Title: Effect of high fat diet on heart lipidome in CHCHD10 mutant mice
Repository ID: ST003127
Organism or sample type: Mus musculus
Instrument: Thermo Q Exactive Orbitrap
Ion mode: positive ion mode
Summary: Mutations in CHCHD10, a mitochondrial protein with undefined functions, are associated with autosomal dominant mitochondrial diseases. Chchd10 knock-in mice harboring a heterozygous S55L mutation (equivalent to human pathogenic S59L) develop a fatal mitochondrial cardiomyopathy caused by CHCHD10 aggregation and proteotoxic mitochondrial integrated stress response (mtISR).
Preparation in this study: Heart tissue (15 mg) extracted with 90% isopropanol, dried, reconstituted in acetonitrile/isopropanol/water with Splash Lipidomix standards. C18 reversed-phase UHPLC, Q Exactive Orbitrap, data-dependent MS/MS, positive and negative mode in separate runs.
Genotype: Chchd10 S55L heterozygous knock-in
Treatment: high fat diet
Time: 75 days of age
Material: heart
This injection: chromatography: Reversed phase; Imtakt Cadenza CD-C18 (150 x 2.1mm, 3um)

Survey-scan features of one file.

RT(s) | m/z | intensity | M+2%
1392 | 894.8092 | 2.0e6 | 16
1392 | 776.6752 | 1.4e6 | -
1392 | 751.5607 | 4.6e5 | -
1392 | 948.8551 | 4.4e5 | -
1392 | 947.8436 | 4.2e5 | -
1392 | 607.5654 | 4.1e5 | -
1392 | 835.6031 | 4.0e5 | -
1392 | 708.6120 | 3.7e5 | -
1392 | 635.5408 | 3.5e5 | -
1392 | 648.6314 | 3.3e5 | -
1392 | 806.5691 | 3.2e5 | -
1392 | 671.6348 | 3.1e5 | -
1392 | 782.6854 | 2.7e5 | -
1392 | 636.5558 | 2.5e5 | -
1392 | 930.8110 | 2.1e5 | -
1392 | 731.6056 | 1.9e5 | -
1394 | 992.7689 | 3.5e6 | -
1394 | 1032.8345 | 3.0e6 | 27
1394 | 802.6912 | 1.1e6 | -
1394 | 341.3046 | 4.1e5 | -
1394 | 634.5399 | 3.9e5 | -
1394 | 761.5869 | 3.9e5 | -
1394 | 782.5693 | 3.6e5 | -
1394 | 680.6563 | 3.4e5 | -
1394 | 710.6643 | 2.8e5 | -
1394 | 684.6481 | 2.7e5 | -
1394 | 339.3447 | 2.6e5 | -
1394 | 793.5557 | 2.2e5 | -
1394 | 685.6163 | 2.1e5 | -
1394 | 978.9032 | 2.1e5 | -
1394 | 638.5705 | 2.0e5 | -
1395 | 942.7531 | 4.6e6 | -
1395 | 712.6443 | 3.7e6 | 12
1395 | 724.7162 | 1.2e6 | -
1395 | 808.7025 | 7.3e5 | -
1395 | 522.5604 | 4.7e5 | -
1395 | 904.7950 | 3.7e5 | -
1395 | 680.4793 | 3.2e5 | -
1395 | 847.2913 | 3.1e5 | -
1395 | 995.3300 | 2.9e5 | -
1395 | 734.5683 | 2.5e5 | -
1395 | 909.7910 | 2.2e5 | -
1396 | 860.7321 | 1.4e6 | -
1396 | 834.7534 | 9.2e5 | -
1396 | 861.7735 | 6.4e5 | -
1396 | 1018.7808 | 6.3e5 | -
1396 | 820.7370 | 6.1e5 | -
1396 | 822.7531 | 5.8e5 | -
1396 | 940.7942 | 5.6e5 | -
1396 | 808.7366 | 5.5e5 | -
1396 | 997.8668 | 4.8e5 | -
1396 | 398.4352 | 4.5e5 | -
1396 | 966.8093 | 4.2e5 | -
1396 | 515.4243 | 3.0e5 | -
1396 | 982.8192 | 2.9e5 | -
1396 | 935.8082 | 2.8e5 | -
1396 | 1023.8831 | 2.6e5 | -
1396 | 794.6434 | 2.6e5 | -
1396 | 773.2741 | 2.5e5 | -
1396 | 797.7390 | 1.9e5 | -
1396 | 630.6190 | 1.9e5 | -
1397 | 834.7167 | 1.7e6 | -
1397 | 838.7479 | 1.4e6 | -
1397 | 848.7682 | 1.1e6 | -
1397 | 1070.8500 | 1.1e6 | -
1397 | 680.6907 | 6.1e5 | -
1397 | 807.7263 | 5.0e5 | -
1397 | 631.5617 | 4.2e5 | -
1397 | 491.4092 | 3.8e5 | -
1397 | 948.9671 | 3.3e5 | -
1397 | 738.0584 | 2.8e5 | -
1397 | 537.5351 | 2.6e5 | -
1397 | 493.4250 | 2.6e5 | -
1397 | 921.3119 | 2.4e5 | -
1398 | 916.7380 | 2.0e6 | -
1398 | 769.6310 | 7.5e5 | -
1398 | 828.7082 | 7.0e5 | -
1398 | 614.5714 | 4.0e5 | -
1398 | 1059.8499 | 4.0e5 | -
1398 | 467.4093 | 4.0e5 | -
1398 | 870.6963 | 3.9e5 | -
1398 | 473.3987 | 3.5e5 | -
1398 | 832.8832 | 3.4e5 | -
1398 | 784.5834 | 2.7e5 | -
1398 | 766.5798 | 2.7e5 | -
1398 | 490.4253 | 2.6e5 | -
1400 | 916.7947 | 4.7e6 | -
1400 | 1008.8346 | 3.0e6 | -
1400 | 864.7636 | 3.0e6 | -
1400 | 856.7234 | 1.9e6 | -
1400 | 662.9472 | 7.7e5 | -
1400 | 519.4408 | 3.6e5 | -
1400 | 828.7796 | 3.3e5 | -
1400 | 769.5566 | 3.2e5 | -
1400 | 501.4080 | 2.8e5 | -
1400 | 715.6570 | 2.3e5 | -
1400 | 774.2718 | 2.1e5 | -
1400 | 743.6163 | 2.1e5 | -
1401 | 837.5213 | 4.1e6 | 12
1401 | 821.6623 | 1.3e6 | -
1401 | 942.8082 | 1.0e6 | -
1401 | 901.8059 | 8.0e5 | -
1401 | 944.8230 | 6.8e5 | -
1401 | 661.9516 | 5.3e5 | -
1401 | 802.7640 | 5.3e5 | -
1401 | 872.7702 | 4.6e5 | -
1401 | 1044.7993 | 4.5e5 | -
1401 | 660.9521 | 4.3e5 | -
1401 | 772.2736 | 4.0e5 | -
1401 | 908.7883 | 3.3e5 | -
1401 | 768.7434 | 2.7e5 | -
1401 | 699.2556 | 2.3e5 | -
1401 | 536.1651 | 2.3e5 | -
1401 | 564.4294 | 1.9e5 | -
1402 | 1046.8540 | 8.0e5 | 26
1402 | 412.4509 | 7.6e5 | -
1402 | 698.6650 | 5.4e5 | -
1402 | 724.6807 | 5.3e5 | -
1402 | 898.7854 | 5.0e5 | -
1402 | 735.0620 | 3.4e5 | -
1402 | 1035.8493 | 3.3e5 | -
1402 | 632.5684 | 2.0e5 | -
1403 | 912.7599 | 8.0e5 | -
1403 | 738.7309 | 5.5e5 | -
1403 | 976.8878 | 3.4e5 | -
1403 | 664.7325 | 3.1e5 | -
1403 | 545.4567 | 2.0e5 | -
1403 | 825.7365 | 1.9e5 | -
1404 | 752.6755 | 2.4e6 | -
1404 | 847.6779 | 1.3e6 | -
1404 | 910.7867 | 9.7e5 | -
1404 | 726.6594 | 9.5e5 | -
1404 | 647.6326 | 6.0e5 | -
1404 | 863.6527 | 4.9e5 | -
1404 | 691.6583 | 4.7e5 | -
1404 | 698.2547 | 3.7e5 | -
1404 | 1002.9030 | 3.2e5 | -
1404 | 897.6914 | 2.9e5 | -
1404 | 468.3894 | 2.8e5 | -
1404 | 960.8024 | 2.3e5 | -
1404 | 838.6358 | 2.3e5 | -
1406 | 778.6909 | 3.6e6 | -
1406 | 952.8319 | 1.6e6 | -
1406 | 950.8180 | 9.8e5 | -
1406 | 665.6437 | 8.7e5 | -
1406 | 1084.8667 | 8.7e5 | -
1406 | 597.4874 | 6.4e5 | -
1406 | 663.9484 | 5.1e5 | -
1406 | 889.6670 | 4.7e5 | -
1406 | 736.0617 | 3.6e5 | -
1406 | 725.6841 | 3.6e5 | -
1406 | 1064.8118 | 3.4e5 | -
1406 | 826.7018 | 3.2e5 | -
1406 | 706.7054 | 3.0e5 | -
1406 | 758.2213 | 3.0e5 | -
1407 | 798.6747 | 4.1e6 | 20
1407 | 936.8010 | 1.8e6 | -
1407 | 781.6481 | 1.7e6 | -
1407 | 873.6931 | 1.6e6 | -
1407 | 915.6816 | 7.4e5 | -
1407 | 924.8026 | 5.7e5 | -
1407 | 935.7819 | 4.2e5 | -
1407 | 694.7064 | 4.0e5 | -
1407 | 907.7590 | 3.2e5 | -
1407 | 852.7122 | 2.7e5 | -
1407 | 939.6833 | 2.5e5 | -
1407 | 696.0108 | 2.5e5 | -
1407 | 673.6489 | 2.2e5 | -
1407 | 639.6278 | 2.0e5 | -
1407 | 871.6798 | 2.0e5 | -
1408 | 899.7084 | 3.2e6 | -
1408 | 978.8469 | 2.2e6 | -
1408 | 964.8326 | 1.7e6 | -
1408 | 1020.7987 | 1.3e6 | -
1408 | 949.7250 | 1.2e6 | -
1408 | 1028.8620 | 9.8e5 | -
1408 | 1022.8518 | 8.4e5 | -
1408 | 965.6982 | 5.9e5 | -
1408 | 986.8138 | 5.2e5 | -
1408 | 923.7117 | 5.0e5 | -
1408 | 1015.8515 | 4.7e5 | -
1408 | 1002.8470 | 4.3e5 | -
1408 | 878.7317 | 4.0e5 | -
1408 | 529.4398 | 3.2e5 | -
1408 | 1003.9058 | 3.1e5 | -
1408 | 684.2022 | 2.9e5 | -
1408 | 438.3788 | 2.7e5 | -
1408 | 809.6644 | 2.4e5 | -
1408 | 392.2872 | 2.3e5 | -
1409 | 804.7068 | 3.4e6 | -
1409 | 1060.8672 | 7.8e5 | -
1409 | 737.0569 | 7.0e5 | -
1409 | 974.7286 | 4.3e5 | -
1409 | 852.7638 | 2.9e5 | -
1409 | 973.7239 | 2.8e5 | -
1409 | 1086.8732 | 2.8e5 | -
1409 | 932.8289 | 2.5e5 | -
1410 | 830.7219 | 4.0e6 | -
1410 | 338.3413 | 9.1e5 | -
1412 | 856.7386 | 4.7e6 | -
1412 | 1010.8499 | 1.6e6 | -
1412 | 884.7698 | 1.4e6 | -
1412 | 836.7323 | 1.3e6 | -
1412 | 867.7841 | 9.5e5 | -
1412 | 906.7534 | 8.9e5 | -
1412 | 752.7480 | 7.2e5 | -
1412 | 962.8169 | 6.4e5 | -
1412 | 804.7779 | 5.8e5 | -
1412 | 977.8352 | 5.4e5 | -
1412 | 808.7369 | 4.5e5 | -
1412 | 708.7221 | 4.0e5 | -
1412 | 923.8450 | 3.3e5 | -
1412 | 968.8184 | 3.3e5 | -
1412 | 810.7169 | 3.3e5 | -
1412 | 695.0107 | 3.2e5 | -
1413 | 885.6709 | 4.1e6 | 23
1413 | 907.7248 | 2.3e6 | -
1413 | 862.7477 | 1.5e6 | -
1413 | 645.4875 | 1.3e6 | -
1413 | 713.5496 | 1.3e6 | -
1413 | 535.3779 | 1.2e6 | -
1413 | 467.3151 | 1.2e6 | -
1413 | 671.5025 | 1.1e6 | -
1413 | 771.6469 | 1.0e6 | -
1413 | 603.4402 | 9.1e5 | -
1413 | 441.2994 | 7.4e5 | -
1413 | 932.7701 | 7.2e5 | -
1413 | 455.3151 | 6.9e5 | -
1413 | 963.8181 | 6.4e5 | -
1413 | 659.5028 | 6.0e5 | -
1413 | 739.5648 | 5.6e5 | -
1413 | 493.4246 | 5.6e5 | -
1413 | 988.8299 | 5.1e5 | -
1413 | 767.5975 | 4.4e5 | -
1413 | 792.5535 | 4.4e5 | -
1414 | 965.8130 | 1.7e6 | -
1414 | 964.8110 | 1.6e6 | -
1414 | 781.6125 | 1.4e6 | -
1414 | 521.4561 | 1.2e6 | -
1414 | 577.4248 | 9.3e5 | -
1414 | 839.6499 | 9.2e5 | -
1414 | 672.5054 | 8.0e5 | -
1414 | 591.4401 | 7.6e5 | -
1414 | 901.6462 | 7.2e5 | -
1414 | 509.3626 | 7.1e5 | -
1414 | 399.2526 | 6.3e5 | -
1414 | 604.4437 | 6.2e5 | -
1415 | 823.6771 | 3.9e6 | 17
1415 | 797.6637 | 2.7e6 | -
1415 | 850.7834 | 1.5e6 | -
1415 | 874.7854 | 1.4e6 | -
1415 | 519.4409 | 1.3e6 | -
1415 | 495.4406 | 1.2e6 | -
1415 | 849.7719 | 1.1e6 | -
1415 | 727.5647 | 9.5e5 | -
1415 | 331.1900 | 2.4e5 | -
1416 | 876.8007 | 4.2e6 | 18
1416 | 862.7854 | 3.0e6 | -
1416 | 547.4714 | 2.1e6 | -
1416 | 1023.8184 | 1.3e6 | -
1416 | 550.5918 | 1.2e6 | -
1416 | 1036.8646 | 9.8e5 | -
1416 | 801.6929 | 7.2e5 | -
1418 | 888.7993 | 3.7e6 | -
1418 | 573.4872 | 2.4e6 | -
1418 | 827.7093 | 2.1e6 | -
1418 | 865.5529 | 1.5e6 | -
1418 | 836.7680 | 1.1e6 | -
1419 | 891.6847 | 2.0e6 | -
1419 | 830.7936 | 1.0e6 | -
1420 | 952.8324 | 4.8e6 | -
1420 | 926.8152 | 4.1e6 | -
1420 | 897.8636 | 3.4e6 | -
1420 | 854.7293 | 2.2e6 | -
1420 | 897.6978 | 2.2e6 | -
1420 | 1022.8139 | 1.4e6 | -
1420 | 897.6544 | 1.4e6 | -
1420 | 983.8747 | 1.2e6 | -
1421 | 938.8160 | 4.9e6 | -
1421 | 912.7996 | 3.2e6 | -
1421 | 917.6982 | 2.8e6 | 43
1421 | 990.8474 | 2.1e6 | -
1421 | 914.7777 | 9.3e5 | -
1422 | 925.7246 | 4.1e6 | -
1422 | 1004.8635 | 3.0e6 | -
1422 | 754.6913 | 2.4e6 | -
1422 | 870.8237 | 2.3e6 | -
1422 | 1030.8787 | 2.1e6 | -
1422 | 937.7958 | 1.8e6 | -
1422 | 897.8460 | 1.8e6 | -
1422 | 597.4874 | 1.6e6 | -
1422 | 979.8506 | 1.2e6 | -
1422 | 941.6987 | 9.1e5 | -
1422 | 967.7152 | 8.6e5 | -
1424 | 951.7391 | 4.0e6 | -
1424 | 853.7274 | 2.9e6 | -
1424 | 426.4663 | 1.9e6 | -
1424 | 1016.8614 | 1.5e6 | -
1424 | 892.6855 | 1.2e6 | -
1425 | 1034.8484 | 8.1e5 | -
1425 | 835.7508 | 8.0e5 | -
1426 | 788.6140 | 1.1e6 | -
1427 | 787.6036 | 6.6e5 | -
1427 | 977.7555 | 6.5e5 | -
1428 | 910.7845 | 4.5e6 | -
1428 | 992.8629 | 3.9e6 | -
1428 | 953.7536 | 3.8e6 | -
1428 | 934.7843 | 3.4e6 | -
1428 | 964.8311 | 2.5e6 | -
1428 | 1032.8927 | 2.4e6 | -
1428 | 943.7129 | 1.8e6 | -
1428 | 1018.8780 | 1.7e6 | -
1428 | 1025.8339 | 9.3e5 | -
1430 | 825.6919 | 4.2e6 | -
1430 | 908.7692 | 4.0e6 | -
1430 | 906.7597 | 1.5e6 | -
1430 | 977.8274 | 1.4e6 | -
1430 | 960.7992 | 1.3e6 | -
1431 | 878.8143 | 4.5e6 | -
1431 | 888.8025 | 4.3e6 | -
1432 | 864.8004 | 4.7e6 | -
1432 | 893.6989 | 3.5e6 | -
1432 | 521.4558 | 3.0e6 | -
1433 | 829.7270 | 4.2e6 | -
1433 | 919.7149 | 4.1e6 | -
1433 | 867.6813 | 2.0e6 | -
1436 | 906.8373 | 4.1e6 | -
1438 | 523.4716 | 2.0e6 | -
1442 | 980.8607 | 4.8e6 | -
1442 | 928.7458 | 3.7e6 | -
1442 | 992.8615 | 3.6e6 | -
1442 | 819.7269 | 1.7e6 | -
1442 | 902.7281 | 1.5e6 | -
1442 | 663.4535 | 1.2e6 | -
1443 | 1034.9076 | 4.2e6 | -
1443 | 936.8001 | 3.9e6 | -
1443 | 953.7540 | 2.5e6 | -
1443 | 1032.8923 | 2.4e6 | -
1443 | 920.7203 | 2.1e6 | -
1444 | 1020.8942 | 3.7e6 | -
1444 | 967.8480 | 2.5e6 | -
1444 | 947.7877 | 1.7e6 | -
1444 | 892.7416 | 1.1e6 | -
1445 | 938.8130 | 3.4e6 | -
1446 | 1002.8439 | 3.8e6 | -
1448 | 913.8896 | 4.5e6 | -
1449 | 523.4724 | 4.5e6 | -
1449 | 570.5465 | 3.6e6 | -
1452 | 921.7279 | 4.7e6 | -
1457 | 897.7719 | 4.7e6 | -
1458 | 599.5028 | 3.8e6 | -
1460 | 895.7143 | 3.7e6 | -
1460 | 552.5067 | 2.3e6 | -
1461 | 997.8963 | 3.1e6 | -
1462 | 948.7988 | 2.7e6 | -
1462 | 856.7742 | 2.5e6 | -
1462 | 1003.8492 | 2.4e6 | -
1462 | 589.5184 | 2.3e6 | -
1462 | 1002.8479 | 2.1e6 | -
1462 | 913.8028 | 2.1e6 | -
1462 | 531.4076 | 1.9e6 | -
1463 | 893.7549 | 3.4e6 | -
1463 | 1036.9241 | 3.3e6 | -
1463 | 821.7414 | 2.9e6 | -
1463 | 938.8155 | 2.4e6 | -
1465 | 996.8935 | 4.5e6 | -
1465 | 1004.8606 | 3.7e6 | -
1465 | 957.7869 | 3.3e6 | -
1466 | 998.9068 | 3.4e6 | -
1466 | 934.8218 | 2.6e6 | -
1467 | 1013.9266 | 3.6e6 | -
1472 | 833.7581 | 4.2e6 | -
1474 | 897.7280 | 3.5e6 | -
1474 | 549.4871 | 1.5e6 | -
1475 | 908.8616 | 4.9e6 | -
1475 | 1012.9258 | 4.6e6 | -
1475 | 820.7367 | 3.4e6 | -
1475 | 935.8285 | 2.0e6 | -
1475 | 861.7742 | 1.7e6 | -
1477 | 580.5373 | 4.0e6 | -
1478 | 847.7567 | 4.5e6 | -
1479 | 894.8407 | 2.6e6 | -
1479 | 577.4786 | 1.7e6 | -
1479 | 940.8312 | 1.1e6 | -
1480 | 915.8181 | 1.9e6 | -
1480 | 898.7361 | 1.8e6 | -
1481 | 923.7446 | 3.4e6 | -
1481 | 979.8502 | 3.3e6 | -
1481 | 1006.8787 | 3.3e6 | -
1481 | 933.7893 | 3.2e6 | -
1481 | 970.8772 | 2.7e6 | -
1481 | 998.9078 | 2.6e6 | -
1483 | 829.7982 | 3.4e6 | -
1483 | 950.8145 | 3.2e6 | -
1483 | 832.7743 | 3.1e6 | -
1483 | 959.8032 | 3.0e6 | -
1483 | 870.7558 | 2.9e6 | -
1483 | 922.7859 | 2.8e6 | -
1483 | 591.5339 | 2.8e6 | -
1483 | 786.5996 | 2.3e6 | -
